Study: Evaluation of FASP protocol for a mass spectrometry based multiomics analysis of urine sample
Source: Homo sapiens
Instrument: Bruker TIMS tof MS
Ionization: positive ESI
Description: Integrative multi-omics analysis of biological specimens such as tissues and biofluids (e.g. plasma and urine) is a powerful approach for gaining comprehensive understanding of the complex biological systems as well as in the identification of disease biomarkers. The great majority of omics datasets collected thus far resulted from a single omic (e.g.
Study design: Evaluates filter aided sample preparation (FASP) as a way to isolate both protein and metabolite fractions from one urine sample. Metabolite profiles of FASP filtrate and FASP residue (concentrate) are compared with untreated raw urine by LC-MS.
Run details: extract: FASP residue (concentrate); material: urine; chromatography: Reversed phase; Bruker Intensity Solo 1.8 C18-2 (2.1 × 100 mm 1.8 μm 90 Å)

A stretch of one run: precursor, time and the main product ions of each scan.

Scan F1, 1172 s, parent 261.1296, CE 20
-----
41.356;4
159.308;4
176.921;4
261.130;100
-----

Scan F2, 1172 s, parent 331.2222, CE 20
-----
59.991;100
91.054;32
110.046;12
323.146;12
331.219;48
-----

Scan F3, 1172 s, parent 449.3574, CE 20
-----
99.082;3
196.127;3
228.233;12
381.295;23
388.358;6
449.358;100
-----

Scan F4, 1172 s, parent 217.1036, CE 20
-----
94.723;100
95.462;100
95.526;100
102.087;100
173.940;100
-----

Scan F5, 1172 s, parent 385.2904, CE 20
-----
56.051;41
60.044;41
130.861;7
155.130;7
256.211;12
258.101;7
321.312;32
329.204;27
347.374;24
385.292;100
-----

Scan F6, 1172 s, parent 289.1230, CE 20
-----
81.031;8
97.064;42
125.907;34
128.980;25
289.125;100
-----

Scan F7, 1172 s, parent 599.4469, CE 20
-----
57.071;9
339.289;12
413.136;9
430.111;11
495.035;10
585.412;8
597.366;7
597.440;14
597.558;5
599.444;100
-----

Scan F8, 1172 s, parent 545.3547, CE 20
-----
43.019;15
60.044;100
105.866;3
177.013;16
335.262;9
364.164;13
395.315;12
415.344;3
543.546;14
545.361;54
-----

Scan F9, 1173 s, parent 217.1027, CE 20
-----
57.071;53
134.094;58
144.342;9
217.102;100
-----

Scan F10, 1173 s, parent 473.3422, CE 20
-----
46.065;16
57.069;9
117.058;9
172.116;13
199.052;3
268.027;3
296.218;10
392.966;3
432.249;3
473.341;100
-----

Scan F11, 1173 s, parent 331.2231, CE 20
-----
244.091;8
254.824;8
283.064;8
331.221;100
-----

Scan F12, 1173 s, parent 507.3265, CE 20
-----
243.121;8
253.216;8
269.811;3
295.743;3
381.188;9
490.456;4
507.328;100
-----

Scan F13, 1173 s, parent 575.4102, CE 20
-----
46.067;15
62.991;11
73.065;10
208.052;9
208.109;10
255.233;9
319.251;10
464.391;9
573.431;13
575.410;100
-----

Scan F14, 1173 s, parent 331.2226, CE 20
-----
58.064;80
203.045;12
331.226;100
-----

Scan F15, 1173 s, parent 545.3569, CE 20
-----
45.038;21
60.043;72
62.983;18
86.095;28
102.090;41
177.013;37
241.121;21
273.240;20
349.178;17
545.355;100
-----

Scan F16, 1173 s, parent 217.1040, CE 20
-----
41.039;100
46.934;16
202.772;16
217.101;63
-----

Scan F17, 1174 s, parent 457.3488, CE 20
-----
60.082;32
64.001;4
83.052;4
142.935;18
209.119;13
217.104;17
350.312;20
415.152;10
418.257;13
457.349;100
-----

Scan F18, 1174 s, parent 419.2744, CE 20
-----
57.069;1
74.096;3
90.022;1
124.122;1
171.063;2
216.157;3
293.135;2
333.183;3
337.050;4
419.275;100
-----

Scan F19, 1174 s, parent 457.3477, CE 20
-----
43.054;15
161.002;3
264.787;3
291.836;3
457.351;100
-----

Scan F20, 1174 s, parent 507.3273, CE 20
-----
134.019;5
137.079;35
155.069;19
179.106;19
184.105;37
230.113;26
287.311;5
369.347;27
505.359;11
507.327;100
-----

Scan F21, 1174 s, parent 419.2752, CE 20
-----
62.015;1
112.047;6
116.893;1
157.076;7
293.137;3
303.228;7
375.175;4
388.358;4
417.416;1
419.274;100
-----

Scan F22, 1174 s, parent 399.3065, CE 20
-----
43.017;15
46.066;35
57.069;17
86.097;11
142.935;7
297.286;9
312.296;5
321.318;7
337.214;8
399.308;100
-----

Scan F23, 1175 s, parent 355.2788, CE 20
-----
46.066;40
55.054;22
58.064;25
197.077;17
355.280;100
-----

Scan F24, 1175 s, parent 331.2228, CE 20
-----
156.087;14
235.200;14
331.226;100
-----

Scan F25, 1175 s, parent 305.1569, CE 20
-----
58.065;43
67.508;4
85.998;16
206.771;4
210.859;4
212.238;35
212.869;6
305.156;100
-----

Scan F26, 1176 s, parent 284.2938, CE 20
-----
43.715;3
45.034;18
46.065;14
46.072;19
97.106;3
124.416;3
139.727;3
139.864;3
269.305;3
284.294;100
-----

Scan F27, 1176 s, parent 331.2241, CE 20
-----
41.039;83
58.063;32
182.110;14
221.928;14
229.141;44
236.048;51
253.253;63
331.225;100
-----

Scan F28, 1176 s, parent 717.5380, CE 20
-----
58.062;25
69.068;29
95.084;23
147.047;24
347.182;34
349.235;36
351.213;55
715.526;36
715.601;29
717.544;100
-----

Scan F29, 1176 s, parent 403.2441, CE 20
-----
240.085;4
353.216;4
375.931;4
403.243;100
-----

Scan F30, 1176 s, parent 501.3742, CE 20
-----
46.065;35
59.060;48
60.044;26
443.407;31
501.378;100
-----

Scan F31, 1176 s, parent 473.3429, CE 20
-----
46.066;17
57.069;29
142.937;16
172.113;13
185.009;16
192.072;3
343.209;9
415.154;5
424.401;12
473.343;100
-----

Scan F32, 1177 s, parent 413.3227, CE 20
-----
57.075;21
88.022;13
116.052;12
142.939;100
147.080;11
161.134;10
301.134;11
388.176;8
413.323;77
-----

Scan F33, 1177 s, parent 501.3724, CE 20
-----
59.061;22
71.049;10
358.791;3
411.306;11
501.375;100
-----

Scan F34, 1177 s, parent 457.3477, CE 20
-----
45.033;43
218.237;4
315.175;9
366.412;11
457.352;100
-----

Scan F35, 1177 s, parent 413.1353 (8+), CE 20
-----
57.070;32
60.044;25
116.052;21
142.940;100
143.940;15
172.109;35
369.344;30
413.136;37
415.043;37
415.299;16
-----

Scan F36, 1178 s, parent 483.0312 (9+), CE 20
-----
40.961;25
45.032;42
46.064;27
59.060;20
164.919;60
235.056;27
403.074;36
481.516;22
483.031;100
485.026;23
-----

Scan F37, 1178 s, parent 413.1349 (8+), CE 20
-----
46.065;21
60.082;28
62.060;22
67.055;29
72.081;37
142.938;100
271.152;22
411.296;22
413.137;20
415.042;34
-----

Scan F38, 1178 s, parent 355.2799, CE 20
-----
46.042;6
296.002;4
322.982;4
355.280;100
-----

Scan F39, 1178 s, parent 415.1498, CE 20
-----
60.045;48
77.037;46
90.017;82
142.939;36
144.941;100
172.118;96
173.118;47
229.973;41
296.262;11
387.184;27
-----

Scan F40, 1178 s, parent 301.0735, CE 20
-----
43.022;100
45.033;62
60.087;13
189.536;13
201.699;13
239.234;63
301.078;34
-----

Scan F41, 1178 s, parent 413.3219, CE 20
-----
42.042;24
57.070;18
142.937;100
185.130;9
223.162;4
293.188;24
413.321;89
-----

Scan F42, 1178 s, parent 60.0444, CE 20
-----
49.826;100
-----

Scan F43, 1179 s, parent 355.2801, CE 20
-----
41.040;12
58.064;9
84.080;11
138.032;11
175.101;7
194.949;2
219.188;2
326.361;2
355.280;100
-----

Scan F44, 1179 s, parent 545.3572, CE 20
-----
40.960;14
60.044;100
60.055;19
62.995;10
102.088;10
249.208;8
413.882;8
528.399;13
538.443;19
545.355;55
-----

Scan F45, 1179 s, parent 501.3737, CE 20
-----
42.033;26
59.061;100
216.789;11
217.118;16
303.140;12
443.186;8
443.411;9
482.513;10
485.345;6
501.376;94
-----

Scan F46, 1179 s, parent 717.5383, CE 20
-----
46.065;20
333.202;28
335.211;19
347.181;27
349.196;35
349.232;21
351.212;39
715.507;28
715.527;25
717.540;100
-----

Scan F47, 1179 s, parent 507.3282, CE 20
-----
46.064;11
49.024;2
155.075;10
160.055;2
175.149;10
413.434;2
419.371;7
501.599;5
507.329;100
-----

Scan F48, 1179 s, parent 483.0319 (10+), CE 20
-----
40.961;49
45.037;59
235.027;55
265.043;53
266.047;72
345.000;99
399.083;61
403.076;54
415.155;65
483.030;100
-----

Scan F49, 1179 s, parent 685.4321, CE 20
-----
109.100;5
317.209;71
318.211;8
319.185;5
369.353;5
464.391;3
631.487;3
683.430;4
683.664;5
685.435;100
-----

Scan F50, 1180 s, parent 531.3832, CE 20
-----
60.043;13
301.026;2
323.206;2
424.394;9
464.383;5
465.390;9
485.309;9
531.383;100
-----

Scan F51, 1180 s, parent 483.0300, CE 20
-----
40.962;18
46.069;27
133.084;22
164.919;68
169.994;20
174.090;22
345.000;27
386.250;17
481.314;18
483.033;100
-----

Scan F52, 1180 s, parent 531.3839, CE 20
-----
60.047;17
97.997;4
112.119;23
146.952;4
173.129;23
268.944;4
431.125;11
454.366;11
464.382;12
531.384;100
-----

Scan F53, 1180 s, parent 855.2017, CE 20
-----
190.999;13
269.994;14
358.063;9
465.392;17
503.107;13
575.457;17
751.519;14
853.619;10
853.653;10
855.202;100
-----

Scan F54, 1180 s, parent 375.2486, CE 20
-----
57.069;2
57.078;1
179.036;1
249.105;2
318.201;1
331.172;2
375.248;100
-----

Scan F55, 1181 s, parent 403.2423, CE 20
-----
132.101;13
213.001;2
381.857;2
403.243;100
-----

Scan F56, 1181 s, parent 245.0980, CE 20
-----
49.587;21
60.080;100
72.146;21
96.839;21
117.162;21
163.670;21
214.669;21
-----

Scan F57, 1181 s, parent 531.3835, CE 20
-----
60.048;23
185.079;4
259.111;6
281.079;4
309.052;4
331.126;25
433.346;7
464.388;9
529.421;12
531.384;100
-----

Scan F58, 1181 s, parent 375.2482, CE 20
-----
44.049;3
149.082;3
151.098;3
185.093;4
375.247;100
-----

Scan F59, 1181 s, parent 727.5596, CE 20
-----
44.051;36
46.064;93
184.071;36
359.214;75
369.346;29
666.480;25
685.431;45
686.444;29
725.525;50
727.563;100
-----

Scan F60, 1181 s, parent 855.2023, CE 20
-----
158.044;11
221.084;10
291.200;12
335.223;8
561.388;8
668.483;11
704.528;12
720.567;8
767.585;10
855.203;100
-----

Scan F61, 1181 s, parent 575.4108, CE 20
-----
55.060;20
126.099;12
191.171;13
195.122;14
205.084;14
283.265;10
319.135;14
464.385;12
573.395;11
575.409;100
-----

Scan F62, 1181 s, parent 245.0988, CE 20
-----
155.818;100
-----

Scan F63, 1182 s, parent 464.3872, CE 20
-----
40.962;1
74.096;1
156.073;1
187.019;1
335.656;1
464.388;100
-----

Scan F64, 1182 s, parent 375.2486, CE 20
-----
89.002;1
205.156;3
289.136;2
375.249;100
-----

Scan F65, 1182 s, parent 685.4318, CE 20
-----
165.159;4
317.209;48
317.235;3
318.211;16
369.344;3
543.986;4
559.394;3
617.502;6
683.446;3
685.432;100
-----

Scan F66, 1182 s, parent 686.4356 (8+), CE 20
-----
317.207;70
318.211;16
319.229;7
587.387;6
684.536;6
686.434;100
688.443;12
688.628;6
689.532;7
690.457;5
-----

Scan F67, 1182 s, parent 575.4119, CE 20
-----
46.066;16
205.088;11
367.281;12
367.332;19
386.308;12
455.329;10
496.417;8
573.415;12
573.468;19
575.410;100
-----

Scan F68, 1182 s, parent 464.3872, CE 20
-----
40.961;1
267.937;1
350.928;1
374.965;1
464.387;100
-----

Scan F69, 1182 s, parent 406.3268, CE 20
-----
56.068;5
134.098;17
196.116;22
321.357;5
335.165;22
360.320;66
361.328;14
406.328;100
-----

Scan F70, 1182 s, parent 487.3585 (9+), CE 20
-----
46.065;25
75.027;15
158.135;11
168.176;10
176.145;17
266.286;14
424.394;100
425.399;19
442.407;38
487.359;86
-----

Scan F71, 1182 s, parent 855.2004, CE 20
-----
188.103;19
223.085;9
429.216;16
447.125;8
586.455;5
832.588;5
853.060;29
853.409;12
853.556;12
855.200;100
-----

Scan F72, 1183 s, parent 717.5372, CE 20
-----
221.112;18
333.203;21
347.183;22
349.197;78
350.200;17
351.209;40
352.212;19
353.227;33
715.531;22
717.537;100
-----

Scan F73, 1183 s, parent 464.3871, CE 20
-----
52.998;1
59.060;1
95.049;1
127.034;1
183.115;1
294.738;1
328.126;1
407.346;1
432.288;1
464.387;100
-----

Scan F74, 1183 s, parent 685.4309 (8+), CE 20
-----
147.117;6
317.207;58
318.212;4
369.347;4
618.513;4
683.533;4
685.432;100
687.435;4
687.482;4
687.558;8
-----

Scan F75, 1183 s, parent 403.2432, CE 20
-----
43.056;18
119.931;2
238.252;11
280.735;3
403.245;100
-----

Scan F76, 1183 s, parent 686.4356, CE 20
-----
147.116;8
243.122;6
265.996;7
317.207;100
318.214;8
319.218;6
351.213;7
617.504;11
618.497;9
686.436;94
-----

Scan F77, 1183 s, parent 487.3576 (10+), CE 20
-----
43.054;13
46.065;16
113.077;11
158.134;42
196.208;8
424.395;100
425.399;16
442.405;34
443.406;18
487.358;64
-----

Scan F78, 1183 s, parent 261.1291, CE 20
-----
42.034;58
57.071;37
184.831;8
261.131;100
-----

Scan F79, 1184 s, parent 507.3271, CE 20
-----
148.929;22
171.061;16
313.211;11
375.185;11
381.190;9
435.231;11
451.282;6
458.052;3
476.295;8
507.328;100
-----

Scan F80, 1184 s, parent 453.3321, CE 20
-----
60.045;53
142.939;48
187.035;100
216.261;11
302.129;11
360.436;11
413.136;40
415.149;34
443.523;11
453.327;25
-----

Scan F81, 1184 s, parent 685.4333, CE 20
-----
46.064;9
147.116;4
316.194;3
317.207;71
318.210;6
335.220;5
617.508;4
618.479;4
683.576;3
685.433;100
-----

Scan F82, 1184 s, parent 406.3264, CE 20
-----
54.938;43
55.053;27
81.018;34
207.852;15
256.097;35
337.223;18
360.322;33
360.346;17
361.328;50
406.329;100
-----

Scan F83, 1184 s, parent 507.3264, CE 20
-----
46.066;8
59.051;10
98.040;9
99.073;2
111.041;15
149.061;11
195.099;20
323.143;7
332.123;10
507.328;100
-----

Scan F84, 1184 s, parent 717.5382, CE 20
-----
209.078;12
347.183;16
349.198;34
349.239;10
350.197;16
351.212;55
353.230;11
543.385;15
715.523;26
717.537;100
-----

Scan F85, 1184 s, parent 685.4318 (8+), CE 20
-----
317.207;44
318.214;8
319.216;4
319.224;4
685.433;100
687.444;6
687.571;6
688.440;4
688.674;3
1110.758;3
-----

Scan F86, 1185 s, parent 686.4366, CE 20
-----
136.049;9
315.192;10
317.207;87
318.208;14
319.220;13
361.225;11
389.269;7
618.515;10
671.647;10
686.436;100
-----

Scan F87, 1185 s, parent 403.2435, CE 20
-----
46.067;13
57.070;17
186.002;7
213.241;11
226.951;13
403.244;100
-----

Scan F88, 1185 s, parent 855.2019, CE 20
-----
224.170;12
268.010;13
357.069;7
447.114;10
449.123;7
670.502;8
672.538;7
725.115;7
853.402;14
855.202;100
-----

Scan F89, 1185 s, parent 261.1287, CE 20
-----
59.068;21
89.097;4
130.939;4
261.129;100
-----

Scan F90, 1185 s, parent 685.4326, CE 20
-----
57.070;3
65.393;3
69.069;2
97.063;3
263.199;3
311.264;3
317.207;36
318.210;10
683.528;3
685.432;100
-----

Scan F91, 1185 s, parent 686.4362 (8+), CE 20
-----
105.069;5
201.164;10
317.206;100
317.293;6
318.208;12
319.223;5
617.509;6
686.434;73
688.566;6
1164.606;5
-----

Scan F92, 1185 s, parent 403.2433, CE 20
-----
86.972;4
283.259;5
287.164;10
322.139;10
330.231;4
403.245;100
-----

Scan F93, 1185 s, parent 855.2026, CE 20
-----
267.001;16
464.389;29
465.380;16
628.391;11
653.615;9
820.553;20
853.537;15
853.589;14
853.648;9
855.200;100
-----

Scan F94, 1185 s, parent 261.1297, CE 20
-----
66.694;11
190.532;11
261.129;100
-----

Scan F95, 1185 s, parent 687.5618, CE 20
-----
317.208;100
318.215;8
319.224;6
320.224;6
434.294;5
483.345;10
491.308;5
685.432;51
685.547;93
687.559;23
-----

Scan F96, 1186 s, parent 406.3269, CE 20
-----
43.055;31
58.066;35
143.020;8
152.910;8
196.115;42
239.150;17
360.320;94
360.398;37
361.332;26
406.327;100
-----

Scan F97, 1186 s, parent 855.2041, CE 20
-----
355.068;17
358.062;9
443.242;9
464.388;17
501.844;13
707.958;9
746.581;13
852.596;12
852.724;16
855.197;100
-----

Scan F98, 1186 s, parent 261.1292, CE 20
-----
55.401;3
126.274;3
159.078;10
193.042;10
261.129;100
-----

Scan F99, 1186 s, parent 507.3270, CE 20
-----
126.844;7
256.067;34
293.007;51
294.179;26
318.134;21
325.148;27
490.354;31
490.442;36
505.459;13
507.329;100
-----

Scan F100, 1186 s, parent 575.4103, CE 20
-----
60.044;16
118.074;10
207.062;10
209.112;11
243.211;5
250.228;7
573.422;17
573.438;11
573.480;3
575.409;100
-----

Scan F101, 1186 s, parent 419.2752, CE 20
-----
157.058;1
177.206;1
244.213;1
341.964;1
349.195;5
378.813;1
419.274;100
-----

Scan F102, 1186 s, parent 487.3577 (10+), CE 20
-----
46.064;43
76.040;11
121.063;13
176.148;9
224.236;10
424.395;100
425.393;12
442.404;36
443.412;10
487.357;90
-----

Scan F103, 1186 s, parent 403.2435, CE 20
-----
196.110;7
225.219;2
277.104;12
321.026;3
403.243;100
-----

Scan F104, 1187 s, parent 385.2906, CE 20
-----
46.068;20
119.084;11
161.805;3
163.172;3
184.071;19
246.809;3
285.035;13
321.315;14
339.350;13
385.291;100
-----

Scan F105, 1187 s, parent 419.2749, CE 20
-----
53.000;1
108.050;1
129.917;1
199.149;4
419.275;100
-----

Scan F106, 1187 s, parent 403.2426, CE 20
-----
150.115;12
226.835;2
318.103;2
362.914;6
403.243;100
-----

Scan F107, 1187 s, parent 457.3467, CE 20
-----
46.075;16
75.993;4
152.863;4
249.845;25
253.063;4
353.344;11
416.158;17
433.158;33
438.405;20
457.349;100
-----

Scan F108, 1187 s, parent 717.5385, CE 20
-----
80.049;22
161.131;21
259.241;21
335.217;19
347.183;19
349.199;71
351.216;40
353.226;35
672.432;27
717.540;100
-----

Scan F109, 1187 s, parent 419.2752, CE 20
-----
99.888;1
105.069;3
116.050;4
194.114;4
221.070;4
251.124;1
324.725;1
329.044;1
395.106;1
419.274;100
-----

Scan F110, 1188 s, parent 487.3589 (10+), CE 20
-----
46.065;76
60.055;21
75.025;33
158.137;22
176.165;15
424.394;100
425.396;21
442.408;63
443.412;34
487.359;79
-----

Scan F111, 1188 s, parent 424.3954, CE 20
-----
44.059;9
57.070;15
71.084;5
127.081;9
222.221;8
245.046;8
344.116;6
357.145;4
363.217;6
424.395;100
-----

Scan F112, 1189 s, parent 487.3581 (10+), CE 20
-----
46.065;42
57.068;15
75.026;21
158.120;14
158.134;11
176.146;16
424.394;97
425.399;58
442.407;60
487.360;100
-----

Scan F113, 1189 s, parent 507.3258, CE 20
-----
40.961;13
46.065;26
86.944;3
155.067;12
283.339;3
310.167;10
396.475;3
421.217;11
433.256;6
507.327;100
-----

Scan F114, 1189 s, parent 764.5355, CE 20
-----
60.045;100
102.091;34
184.073;18
253.105;19
395.201;20
396.207;15
542.489;18
550.431;13
762.577;29
762.637;13
-----

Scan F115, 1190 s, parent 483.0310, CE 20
-----
57.069;31
62.982;14
164.921;45
171.002;25
176.063;13
235.035;32
345.002;18
403.072;48
404.078;14
483.030;100
-----

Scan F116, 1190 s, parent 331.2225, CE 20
-----
46.064;100
239.798;9
240.273;47
272.196;9
299.713;9
331.226;37
-----

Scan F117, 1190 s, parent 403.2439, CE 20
-----
46.069;9
124.004;14
283.267;11
323.147;10
403.243;100
-----

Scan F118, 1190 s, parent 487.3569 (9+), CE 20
-----
46.066;66
61.039;15
158.133;14
176.147;14
424.395;100
425.397;30
442.407;35
487.360;56
489.341;14
1237.593;12
-----
